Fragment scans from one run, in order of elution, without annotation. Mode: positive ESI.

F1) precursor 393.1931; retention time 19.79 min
<pre>
137.1334 5
165.0165 34
166.0205 5
179.0293 6
269.0813 100
270.0836 22
283.0972 10
337.1405 6
376.2583 29
377.2606 9
</pre>

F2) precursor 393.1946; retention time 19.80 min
<pre>
137.1330 4
165.0178 37
179.0342 5
269.0800 100
270.0847 17
283.0956 11
289.1454 4
337.1421 5
376.2618 30
377.2751 5
</pre>

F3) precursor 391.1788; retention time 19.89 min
<pre>
165.0173 13
259.1597 8
267.0660 82
268.0673 19
269.0803 27
289.1564 5
309.1309 6
335.1247 11
376.2574 100
376.3943 6
377.2646 13
377.3253 11
</pre>

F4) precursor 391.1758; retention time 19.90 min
<pre>
165.0192 9
267.0677 100
268.0722 21
269.0787 11
270.0888 5
277.2115 7
281.0762 5
307.0898 8
335.1307 12
336.1494 7
338.1768 7
376.2639 80
377.2573 11
</pre>

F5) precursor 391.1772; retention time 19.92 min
<pre>
81.0694 7
95.0810 5
165.0131 5
255.0735 5
267.0659 100
268.0697 22
269.0771 20
281.0779 9
281.1146 8
289.1468 5
302.2009 5
307.0922 7
309.1018 6
335.1384 9
376.2610 70
377.2613 6
</pre>

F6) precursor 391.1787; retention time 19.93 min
<pre>
165.0142 8
267.0627 100
268.0687 21
269.0847 14
335.1339 9
347.2169 4
376.2615 56
377.2612 8
</pre>

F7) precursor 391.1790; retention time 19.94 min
<pre>
165.0156 10
267.0670 100
268.0717 27
269.0752 7
335.1528 8
376.2600 48
377.2737 4
391.1848 44
</pre>

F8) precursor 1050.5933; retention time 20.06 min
<pre>
163.1386 5
203.1800 83
204.1878 8
221.1900 100
222.1904 8
223.2012 7
238.2114 23
279.0913 5
297.1060 15
314.1381 45
315.1485 9
499.2715 8
534.3243 9
535.3344 8
</pre>

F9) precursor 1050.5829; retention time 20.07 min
<pre>
131.0488 8
177.1609 4
203.1771 79
204.1833 20
221.1888 100
222.1914 17
238.2149 13
297.1112 22
298.1208 7
314.1400 27
315.1426 6
534.3902 5
</pre>

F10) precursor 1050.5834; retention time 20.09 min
<pre>
131.0466 6
203.1782 79
204.1824 15
221.1891 100
222.1937 12
238.2173 14
297.1153 16
298.1094 7
314.1397 28
534.3159 4
</pre>

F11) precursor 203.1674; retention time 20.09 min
<pre>
67.0549 13
69.0681 21
77.0370 10
79.0539 23
81.0694 71
91.0544 47
93.0694 26
95.0863 23
105.0695 100
106.0742 10
107.0844 18
109.1023 16
119.0847 71
120.0911 12
121.1002 18
131.0850 15
133.1009 46
145.0978 20
147.1156 34
159.1154 11
160.1247 10
161.1301 13
</pre>

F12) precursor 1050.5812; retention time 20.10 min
<pre>
131.0500 9
203.1787 83
204.1839 11
221.1896 100
222.1945 16
238.2185 9
297.1129 15
314.1367 28
</pre>

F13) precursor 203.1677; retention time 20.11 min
<pre>
67.0523 35
69.0701 12
79.0530 38
81.0693 63
83.0883 11
91.0533 38
93.0694 25
95.0854 31
105.0697 100
106.0736 26
107.0870 29
109.1033 44
119.0860 92
121.1004 20
131.0866 17
133.1015 70
135.1171 8
145.1008 23
147.1153 50
148.1187 8
160.1201 16
161.1307 13
</pre>

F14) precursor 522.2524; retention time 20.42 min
<pre>
79.0549 5
103.0556 4
105.0693 100
106.0740 13
131.0465 19
</pre>

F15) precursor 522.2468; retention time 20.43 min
<pre>
97.0747 5
103.0520 5
105.0696 100
106.0719 14
131.0481 28
</pre>

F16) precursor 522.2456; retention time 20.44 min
<pre>
103.0536 4
105.0689 100
106.0734 14
131.0480 30
</pre>

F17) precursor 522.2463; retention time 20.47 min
<pre>
65.0417 5
79.0498 6
105.0701 100
106.0764 13
131.0494 45
366.1538 5
</pre>

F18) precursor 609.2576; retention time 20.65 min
<pre>
131.0464 14
149.0554 7
295.2217 5
591.2634 10
591.3644 5
592.2610 9
592.3398 5
607.3677 5
609.2654 100
</pre>

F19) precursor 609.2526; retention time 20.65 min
<pre>
149.0603 27
277.2131 23
295.2177 22
295.2524 23
297.2282 22
591.2562 100
592.2493 82
</pre>

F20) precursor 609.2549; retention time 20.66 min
<pre>
131.0505 59
361.1457 22
591.2641 100
591.3818 27
592.2294 81
</pre>

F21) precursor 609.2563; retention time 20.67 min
<pre>
109.1003 19
131.0452 23
149.0596 37
165.0785 23
295.2238 35
559.2415 30
591.2670 100
592.2656 59
</pre>

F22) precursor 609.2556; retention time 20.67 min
<pre>
72.0480 17
131.0477 49
149.0583 18
155.1179 18
279.0926 17
295.2324 27
413.3813 19
490.3327 18
505.1200 17
531.2632 17
532.2393 17
559.2488 22
577.2278 21
591.2509 100
591.3345 44
592.2460 45
</pre>

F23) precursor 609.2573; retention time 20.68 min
<pre>
131.0485 27
221.0748 25
277.2315 23
355.6950 29
559.2257 26
591.2521 100
592.2603 39
</pre>

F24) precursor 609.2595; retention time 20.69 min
<pre>
81.0702 27
131.0556 27
132.0579 26
149.0626 28
190.1249 26
277.2218 39
295.2218 29
531.2429 23
591.2612 100
591.3799 31
592.2657 46
592.3622 31
</pre>

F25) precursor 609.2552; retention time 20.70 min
<pre>
131.0496 16
179.1487 17
277.2175 43
487.2665 21
531.2422 25
532.2150 17
559.2260 25
591.2654 100
591.4210 21
592.2593 31
</pre>

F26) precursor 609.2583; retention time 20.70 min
<pre>
81.0809 5
91.0568 4
99.0905 4
211.1298 5
241.1784 5
295.2301 8
490.2253 4
531.3160 4
591.2582 13
591.3459 6
592.2550 4
592.3165 5
609.2673 100
</pre>

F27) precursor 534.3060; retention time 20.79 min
<pre>
103.0545 12
105.0689 7
107.0813 5
121.1001 5
123.1541 7
131.0481 65
132.0539 6
147.1174 7
159.1173 4
161.1298 4
163.1436 11
175.1443 4
201.1652 9
203.1806 100
204.1800 7
205.1888 4
221.1803 14
221.2221 6
222.1935 5
257.0667 4
297.1041 11
</pre>

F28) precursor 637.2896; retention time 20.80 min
<pre>
109.0731 6
115.0713 6
263.1526 6
393.0744 8
482.3713 7
525.1840 9
526.2087 6
581.2437 100
581.4183 8
582.2606 28
583.2435 6
621.3221 6
635.4355 5
</pre>

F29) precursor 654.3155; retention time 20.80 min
<pre>
337.0353 5
400.3680 5
526.1661 5
581.2339 34
582.2427 10
637.3041 100
637.5082 7
638.3085 35
638.3822 19
639.2935 10
</pre>

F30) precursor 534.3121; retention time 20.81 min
<pre>
93.0701 5
95.0840 4
109.0966 6
119.0828 5
131.0487 59
132.0521 5
147.1178 5
161.1311 7
203.1788 100
204.1845 21
221.1923 9
222.1854 4
</pre>

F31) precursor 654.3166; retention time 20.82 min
<pre>
581.2373 21
582.2435 7
582.3290 5
637.3096 100
638.3037 49
</pre>

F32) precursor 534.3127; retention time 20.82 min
<pre>
95.0845 5
131.0504 41
163.1445 8
203.1795 100
204.1841 26
221.1911 5
</pre>

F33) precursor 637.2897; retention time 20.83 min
<pre>
393.0885 7
525.1802 13
581.2484 100
582.2415 25
</pre>

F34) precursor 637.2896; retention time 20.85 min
<pre>
393.0824 4
525.1721 14
581.2399 100
581.3993 6
582.2451 26
583.2448 6
</pre>

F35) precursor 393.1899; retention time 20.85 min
<pre>
81.0717 7
185.1023 6
269.0829 13
270.0798 6
302.1976 7
319.0807 5
376.2608 100
377.2607 35
377.3953 6
391.1510 8
</pre>

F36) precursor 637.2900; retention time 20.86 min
<pre>
131.0421 4
393.0961 9
449.1707 4
525.1723 12
525.3170 4
581.2410 100
582.2424 39
582.3130 12
583.2386 12
</pre>

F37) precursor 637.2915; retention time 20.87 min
<pre>
393.0828 9
469.1393 4
525.1666 9
525.2446 7
581.2423 100
582.2523 30
583.2413 7
</pre>

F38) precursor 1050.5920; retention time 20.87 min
<pre>
131.0692 6
177.1562 7
203.1795 66
204.1798 16
221.1924 8
297.1120 36
499.2831 28
500.2781 13
534.3226 100
534.3884 31
535.3124 25
536.3341 6
607.3587 5
</pre>

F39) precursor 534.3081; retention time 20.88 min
<pre>
95.0870 5
107.0835 4
131.0483 93
132.0526 5
203.1791 100
204.1802 21
221.1868 6
</pre>

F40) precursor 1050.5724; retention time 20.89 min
<pre>
131.0577 4
149.0793 5
203.1776 59
204.1857 9
297.1110 22
298.1046 6
298.1577 4
499.2852 46
500.2860 18
534.3226 100
535.3180 27
536.2985 4
858.1154 5
</pre>

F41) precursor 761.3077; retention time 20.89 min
<pre>
87.0437 5
103.0538 7
123.1163 10
131.0491 100
132.0549 6
133.1005 14
134.1106 6
149.0584 7
151.1083 46
152.1159 9
169.1249 5
279.1033 18
280.1084 5
447.2278 6
447.2785 5
726.2990 5
</pre>

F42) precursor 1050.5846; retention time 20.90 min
<pre>
131.0475 9
201.1691 10
203.1798 56
204.1830 10
297.1114 31
298.1130 8
499.2923 45
500.2797 16
534.3212 100
535.3181 35
535.4670 5
535.5543 4
536.3124 9
</pre>

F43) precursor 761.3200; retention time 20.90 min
<pre>
103.0545 4
104.0615 5
107.0812 4
131.0491 100
132.0503 15
133.0989 20
149.0609 5
151.1114 51
152.1167 7
169.1227 7
184.0713 5
279.1050 14
281.1525 4
297.1160 5
298.1073 4
299.1568 8
317.1778 5
447.2064 5
</pre>

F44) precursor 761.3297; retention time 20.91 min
<pre>
109.1142 6
123.1161 12
131.0496 100
132.0524 12
133.1019 12
149.0598 12
151.1144 65
152.1132 7
169.1213 13
279.0988 28
299.1716 12
450.2173 6
</pre>

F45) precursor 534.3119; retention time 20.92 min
<pre>
131.0490 100
132.0526 13
149.0612 4
201.1610 7
203.1806 83
204.1847 12
</pre>

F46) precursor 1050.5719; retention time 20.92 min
<pre>
131.0529 8
203.1796 43
204.1889 6
263.0134 5
269.1306 6
297.1168 29
297.2186 7
298.1075 6
363.7455 5
446.7504 6
499.3018 27
500.2855 23
502.3353 6
534.3172 100
535.3293 33
535.3851 18
536.3323 5
537.2652 5
</pre>

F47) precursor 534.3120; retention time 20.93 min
<pre>
103.0533 7
131.0489 100
132.0522 10
201.1620 8
203.1782 82
204.1830 12
221.1928 4
297.1079 6
</pre>

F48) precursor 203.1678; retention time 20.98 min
<pre>
67.0534 21
69.0694 9
79.0536 11
81.0672 20
91.0543 33
93.0709 9
95.0853 26
105.0699 100
107.0838 22
109.1022 16
117.0683 14
119.0848 76
121.1016 11
123.1192 12
131.0853 13
133.0987 42
145.1009 17
147.1162 32
148.1233 12
159.1164 16
160.1226 17
161.1316 15
</pre>

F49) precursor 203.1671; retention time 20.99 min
<pre>
67.0532 31
69.0675 22
79.0534 10
81.0690 24
91.0554 33
93.0711 32
95.0845 37
105.0703 87
107.0888 13
109.1004 37
119.0858 100
121.1007 12
123.1164 15
131.0842 24
133.1000 51
134.1052 9
145.0995 25
147.1180 54
148.1151 9
159.1185 13
160.1239 16
161.1318 12
</pre>

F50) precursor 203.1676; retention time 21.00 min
<pre>
67.0552 25
69.0684 16
77.0389 9
79.0533 8
81.0693 35
91.0555 35
93.0703 29
95.0863 30
105.0702 100
107.0856 29
109.1006 32
117.0721 9
119.0854 82
120.0882 20
121.1037 12
131.0841 20
133.0999 47
145.1005 31
147.1163 49
148.1254 10
159.1158 9
161.1338 24
</pre>

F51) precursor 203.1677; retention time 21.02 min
<pre>
65.0388 8
67.0541 23
69.0711 16
79.0518 9
81.0694 23
91.0541 37
93.0694 21
95.0866 39
105.0687 100
107.0851 33
109.1005 56
119.0846 87
120.0871 19
121.1005 21
123.1161 17
131.0847 18
133.1011 46
145.0989 28
147.1138 39
159.1169 15
161.1325 11
173.1299 12
</pre>

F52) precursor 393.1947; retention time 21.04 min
<pre>
81.0696 4
165.0159 5
252.2031 5
269.0813 16
289.1319 5
292.1946 7
293.1880 4
376.2577 100
377.2695 23
377.3623 6
378.2617 11
</pre>

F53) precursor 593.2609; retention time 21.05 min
<pre>
103.0519 37
131.0473 45
279.1404 42
337.1326 45
533.2420 35
591.2660 100
</pre>

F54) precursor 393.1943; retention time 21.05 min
<pre>
81.0639 5
119.1003 6
165.0227 6
269.0807 7
289.1512 6
293.1942 5
335.1243 5
376.2595 100
377.2629 34
378.2581 6
391.1870 5
</pre>

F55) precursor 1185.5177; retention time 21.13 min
<pre>
593.2735 100
594.2794 48
595.2761 11
</pre>

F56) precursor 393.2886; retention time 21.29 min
<pre>
69.0696 4
165.0186 10
257.0772 10
258.0785 8
269.0504 4
269.0866 7
270.0831 9
302.1960 4
376.2612 100
377.2561 33
</pre>

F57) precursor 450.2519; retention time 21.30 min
<pre>
81.0695 45
95.0874 5
103.0526 5
131.0503 100
132.0548 12
135.0960 5
137.1028 7
137.1341 54
138.1395 8
227.1312 5
241.0707 6
</pre>

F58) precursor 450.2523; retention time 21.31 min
<pre>
81.0701 64
82.0714 9
103.0533 10
131.0498 100
132.0540 7
137.1313 57
138.1358 12
297.1030 7
</pre>

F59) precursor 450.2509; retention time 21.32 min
<pre>
67.0515 4
81.0695 60
82.0751 6
95.0857 5
103.0563 8
131.0485 100
132.0520 7
137.1310 96
138.1363 8
</pre>

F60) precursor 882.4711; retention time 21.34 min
<pre>
81.0697 7
95.0849 7
131.0504 39
132.0665 6
137.1304 100
138.1407 13
297.1134 84
298.1160 29
314.1354 12
433.2285 20
434.2683 18
450.2631 38
450.3329 8
451.2680 20
866.1745 4
</pre>

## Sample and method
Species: Eremophila sargentii
Acquired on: micrOTOF-Q II
Study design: Leaf extracts of 291 species and subspecies of the plant tribe Myoporeae, mainly Eremophila, were profiled by untargeted LC-MS/MS to build a molecular network of chemical diversity. Samples are grouped by phylogenetic clade, leaf traits, pollination, distribution and traditional use. Pooled QC samples are included.
Setting: eremean
Phylogenetic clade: h14
Material: leaf extract
Project: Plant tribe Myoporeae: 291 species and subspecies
